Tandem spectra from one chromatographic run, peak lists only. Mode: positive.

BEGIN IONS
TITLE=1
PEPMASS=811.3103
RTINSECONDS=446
425.1347 100
426.1374 23
427.1358 11
409.1605 6
410.1606 2
428.1377 2
END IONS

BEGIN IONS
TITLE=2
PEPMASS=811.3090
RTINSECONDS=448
425.1350 100
426.1390 19
409.1618 11
427.1391 8
410.1631 3
104.0610 2
224.1851 2
END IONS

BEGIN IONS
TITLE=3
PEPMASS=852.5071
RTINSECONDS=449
852.5022 100
245.1414 17
185.0988 16
153.0191 15
111.0756 14
481.8528 13
341.1364 13
129.1053 13
161.0187 12
226.9023 11
217.1438 11
277.1550 11
814.7634 11
826.7770 11
815.2175 11
582.8261 10
656.0084 10
602.0435 10
END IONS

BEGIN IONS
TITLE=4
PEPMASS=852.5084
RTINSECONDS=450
852.5077 100
163.0714 11
136.0800 10
147.0501 10
84.0813 10
165.1141 10
87.1054 10
693.2769 10
465.1441 9
487.8333 9
824.4404 9
839.7311 9
200.1589 9
547.3481 8
588.8128 8
669.6608 8
272.1464 8
129.1068 8
END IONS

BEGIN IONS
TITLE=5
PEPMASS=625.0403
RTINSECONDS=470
622.0281 100
623.0304 38
540.0028 17
558.0171 6
477.9897 6
393.9679 5
541.0081 5
455.9865 5
475.9895 4
415.9737 4
413.9753 3
287.9467 3
478.9923 3
351.9591 2
331.9556 2
END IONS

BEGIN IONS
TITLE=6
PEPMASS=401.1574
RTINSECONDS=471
119.0493 100
331.1298 69
175.0143 35
115.9641 22
387.1878 15
247.9295 13
332.1305 12
91.0574 11
130.9431 11
98.9620 11
95.0485 11
321.2193 11
117.9627 10
275.0647 10
145.0461 10
258.0362 10
109.0751 10
128.9585 10
END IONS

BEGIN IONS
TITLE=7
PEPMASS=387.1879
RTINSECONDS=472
175.0158 100
331.1298 48
119.0487 23
275.0675 21
231.0764 13
332.1329 9
120.0522 7
227.0459 7
176.0191 7
232.0803 6
147.1178 5
91.0587 5
193.0230 4
387.1908 3
333.1333 3
105.0729 3
101.0624 3
147.0755 3
END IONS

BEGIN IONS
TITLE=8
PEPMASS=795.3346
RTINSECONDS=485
409.1602 100
410.1649 26
411.1644 10
485.1802 7
132.0786 7
393.2525 6
622.0215 6
741.0005 6
358.9768 6
433.1780 6
442.2005 6
412.9001 6
115.9584 5
184.0814 5
411.2081 5
209.0865 5
341.8714 5
409.3354 5
END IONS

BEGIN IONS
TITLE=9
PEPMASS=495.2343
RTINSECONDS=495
495.2329 100
184.0727 34
107.9690 16
259.0304 11
283.0315 10
162.9267 10
362.0194 10
365.1092 10
224.9835 9
409.1601 8
141.1005 8
287.9026 8
265.2304 8
161.0262 8
408.0208 8
187.0009 8
193.9238 8
195.9810 7
END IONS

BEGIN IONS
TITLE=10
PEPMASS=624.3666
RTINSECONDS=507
622.0283 100
540.0051 15
477.9890 6
393.9699 5
558.0137 5
475.9929 3
415.9691 3
331.9511 3
455.9865 3
413.9738 2
125.9902 2
END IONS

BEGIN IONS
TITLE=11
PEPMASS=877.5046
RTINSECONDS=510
877.5076 100
132.9896 6
873.5409 6
97.0262 6
557.1698 6
612.3864 6
536.8578 6
430.7150 5
870.4525 5
388.9624 5
606.3003 5
669.9952 5
682.1964 4
785.4456 4
366.1245 4
465.3199 4
212.1190 4
393.1065 4
END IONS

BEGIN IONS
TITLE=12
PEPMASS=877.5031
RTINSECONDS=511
877.5060 100
324.1446 11
120.0818 10
104.1138 10
186.9901 9
789.7200 8
651.1389 7
138.0609 7
761.2225 7
188.9802 6
371.2097 6
712.8997 6
295.2396 6
410.1927 6
162.0878 6
171.1234 6
172.0324 6
521.2267 5
END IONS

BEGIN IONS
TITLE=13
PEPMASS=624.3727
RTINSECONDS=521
622.0290 100
540.0062 16
477.9895 7
393.9686 6
558.0148 4
475.9901 4
455.9860 3
541.0093 3
331.9520 3
413.9756 2
309.9506 2
415.9685 2
END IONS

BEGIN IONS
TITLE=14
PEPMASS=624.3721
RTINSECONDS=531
622.0281 100
540.0055 16
477.9878 6
558.0155 5
475.9921 4
393.9688 4
455.9849 4
541.0056 3
413.9750 3
331.9525 2
415.9700 2
289.9449 2
351.9569 2
END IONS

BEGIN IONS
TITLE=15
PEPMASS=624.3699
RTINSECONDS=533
622.0282 100
540.0044 17
477.9874 7
558.0157 6
475.9920 5
455.9846 4
393.9707 4
415.9699 4
413.9759 3
541.0095 3
331.9545 2
END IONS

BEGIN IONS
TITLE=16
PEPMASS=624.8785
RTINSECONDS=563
622.0292 100
623.0316 24
540.0051 12
558.0144 7
477.9883 6
455.9872 6
393.9695 5
475.9960 3
413.9731 3
541.0087 3
END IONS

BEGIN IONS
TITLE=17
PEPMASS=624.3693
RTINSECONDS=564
622.0286 100
540.0046 20
393.9684 6
477.9884 6
558.0167 5
541.0060 4
415.9705 4
475.9944 3
331.9558 3
413.9768 3
455.9881 3
351.9585 2
269.9329 2
END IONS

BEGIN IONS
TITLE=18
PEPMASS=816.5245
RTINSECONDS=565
631.5573 100
195.1024 67
199.0717 60
267.9152 59
265.1722 56
630.5524 50
719.8550 49
540.9797 48
175.1129 47
201.0347 46
351.0606 46
484.0200 46
687.8687 46
201.0995 44
460.1488 43
449.2905 42
773.2725 42
629.5443 41
END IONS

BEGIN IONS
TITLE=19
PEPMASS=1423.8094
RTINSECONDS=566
664.6229 100
665.6246 46
1262.7695 31
261.0360 28
598.1353 27
1423.8218 25
162.0752 24
325.1343 16
599.1349 15
760.1893 13
1261.7670 11
324.1248 10
600.1260 9
666.6290 9
667.6412 9
606.1924 8
490.8196 8
1263.7356 8
END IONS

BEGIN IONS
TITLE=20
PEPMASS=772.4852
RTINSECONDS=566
772.4877 100
759.9498 10
379.2398 9
622.0550 9
590.7441 9
421.1905 9
371.1444 8
723.8241 8
200.0604 8
227.0970 8
575.2376 8
621.1065 8
129.0998 8
144.0611 8
162.1181 8
222.1236 7
359.8850 7
385.0078 7
END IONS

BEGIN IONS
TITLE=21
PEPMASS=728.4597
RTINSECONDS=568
728.4621 100
622.0259 13
138.0538 10
186.0789 9
126.0545 8
133.0629 6
203.0469 6
204.0870 6
367.8497 6
168.0833 6
475.8699 6
263.9884 5
623.0455 5
637.1299 5
713.9773 5
393.1418 5
347.2189 5
655.3563 5
END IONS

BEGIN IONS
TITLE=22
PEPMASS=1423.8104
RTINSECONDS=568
664.6224 100
665.6205 56
1262.7590 32
598.1367 29
1261.7473 28
666.6338 28
261.0370 26
162.0735 22
760.1984 21
1423.8005 17
600.1514 17
1263.7863 12
542.5438 12
1083.8627 10
295.0925 10
204.0909 10
165.0553 9
664.7966 9
END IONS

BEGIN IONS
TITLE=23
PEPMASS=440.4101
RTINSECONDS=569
340.3197 100
283.2619 68
440.4104 35
341.3254 30
284.2628 27
102.0931 20
300.2892 18
123.1192 12
342.3286 10
81.0713 9
184.1672 6
132.1037 6
95.0892 5
301.2976 5
103.0961 5
84.0813 4
85.0651 4
261.0247 4
END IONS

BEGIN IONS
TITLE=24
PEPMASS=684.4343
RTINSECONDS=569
684.4376 100
622.0221 41
623.0244 11
614.0406 6
624.0883 6
680.7636 6
156.0792 5
129.1088 5
177.1129 5
432.4994 5
620.6210 5
624.0399 5
669.3570 5
255.0362 5
388.8015 5
621.9294 5
393.9149 5
176.0719 4
END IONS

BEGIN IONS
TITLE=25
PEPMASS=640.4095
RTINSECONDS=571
640.4094 100
138.0541 19
199.0930 13
107.9711 9
268.0324 9
170.1001 9
127.0342 9
125.1276 8
450.2098 8
476.6947 7
557.2966 7
136.0742 7
164.9685 7
419.0917 7
172.0610 7
269.1045 7
440.0539 7
144.0675 6
END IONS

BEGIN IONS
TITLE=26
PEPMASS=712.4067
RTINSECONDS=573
664.6229 100
162.0745 88
261.0363 72
665.6239 42
144.0638 32
127.0387 18
280.2603 18
666.6210 18
262.0427 17
262.2548 17
298.2746 17
598.1317 15
384.3829 14
163.0914 13
85.0315 13
245.2372 13
100.0798 12
599.1527 11
END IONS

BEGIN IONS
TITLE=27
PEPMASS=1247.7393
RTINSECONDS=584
650.6070 100
651.6093 46
261.0392 44
652.6136 27
598.1523 21
664.6154 21
1247.7473 18
324.1277 16
164.0684 12
162.0724 12
1071.3711 11
351.0013 11
609.7573 11
668.6223 11
800.6594 10
459.0622 10
160.0917 10
276.1069 10
END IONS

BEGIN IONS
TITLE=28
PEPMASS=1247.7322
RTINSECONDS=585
650.6036 100
651.6088 37
1247.7424 25
598.1499 24
652.6205 20
664.6157 19
162.0785 18
163.0614 17
420.1590 13
282.2829 11
164.0811 11
261.0400 11
133.0447 11
442.4180 10
609.5460 9
273.0000 9
653.6412 9
1108.4047 9
END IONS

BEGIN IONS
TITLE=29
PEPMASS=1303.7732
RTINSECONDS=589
664.6219 100
665.6234 63
98.0651 24
204.0834 14
426.3879 13
924.6565 13
126.0635 11
366.1378 11
666.6379 10
163.0621 10
243.0880 9
690.2281 9
138.0542 9
306.1099 9
675.2833 9
145.0509 9
936.1898 9
532.2838 8
END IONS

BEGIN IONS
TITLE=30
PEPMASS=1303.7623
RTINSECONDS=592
664.6252 100
665.6264 57
204.0859 42
163.0559 26
259.0788 17
678.6517 16
427.9429 14
109.0337 13
1180.5869 13
186.0811 13
666.6302 12
91.0385 11
212.0585 11
157.0522 11
592.5056 11
646.2577 11
263.2399 10
404.3867 10
END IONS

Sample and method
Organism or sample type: Solanum tuberosum
Acquired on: maXis Impact
Sample: flesh color: Red; treatment: Microwaved; method: C18 reversed-phase, positive polarity, maXis Impact; strain: Mountain Rose; material: potato tuber
Title: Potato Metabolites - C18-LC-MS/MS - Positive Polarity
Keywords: Potato metabolites
